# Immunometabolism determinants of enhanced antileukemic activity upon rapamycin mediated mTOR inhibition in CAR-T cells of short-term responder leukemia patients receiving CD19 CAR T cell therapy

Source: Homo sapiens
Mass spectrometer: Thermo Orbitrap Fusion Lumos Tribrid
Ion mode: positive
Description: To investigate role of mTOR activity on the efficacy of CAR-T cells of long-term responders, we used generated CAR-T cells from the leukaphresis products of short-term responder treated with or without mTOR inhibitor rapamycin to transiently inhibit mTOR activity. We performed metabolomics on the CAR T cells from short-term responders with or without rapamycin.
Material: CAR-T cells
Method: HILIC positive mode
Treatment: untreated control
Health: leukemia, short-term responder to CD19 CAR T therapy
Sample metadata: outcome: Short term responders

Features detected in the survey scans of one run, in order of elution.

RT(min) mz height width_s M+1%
2.21 502.4986 1.6e5 5 -
2.22 784.5819 1.3e5 19 -
2.23 316.3211 5.4e5 6 18
2.23 198.1489 3.4e5 15 -
2.23 216.1594 1.4e5 11 -
2.25 432.2802 8.8e5 6 21
2.25 121.0841 3.8e5 15 -
2.25 152.0899 2.1e5 18 -
2.25 180.1020 1.5e5 19 -
2.25 289.2933 2.2e5 5 -
2.27 81.0447 7.1e5 4 -
2.28 288.2899 1.2e6 6 -
2.28 774.5989 1.2e5 12 -
2.29 100.0757 7.2e5 12 -
2.29 776.5575 1.8e5 23 -
2.29 186.9931 1.6e5 6 -
2.29 779.5767 1.2e5 30 -
2.30 121.9662 1.4e6 5 -
2.30 105.9535 5.8e5 11 -
2.30 144.9751 3.1e5 7 -
2.30 102.1225 2.1e5 4 -
2.30 181.0335 1.3e5 26 -
2.31 81.0447 1.2e6 9 -
2.31 139.1230 7.8e5 18 -
2.31 111.0917 7.1e5 2 -
2.31 95.0604 6.8e5 136 -
2.31 99.0553 4.8e5 46 -
2.31 109.0760 4.1e5 2 -
2.31 113.0709 4.0e5 2 -
2.31 184.1081 1.9e5 8 -
2.33 430.3889 1.7e5 26 -
2.34 476.3060 5.4e5 6 23
2.35 157.0608 1.7e5 9 -
2.35 224.1759 1.5e5 52 -
2.35 380.2280 1.3e5 20 -
2.36 212.9914 1.6e5 143 -
2.37 102.1312 3.3e5 8 -
2.39 199.1805 1.6e5 39 -
2.40 421.2712 1.4e5 8 -
2.40 272.0155 1.2e5 7 -
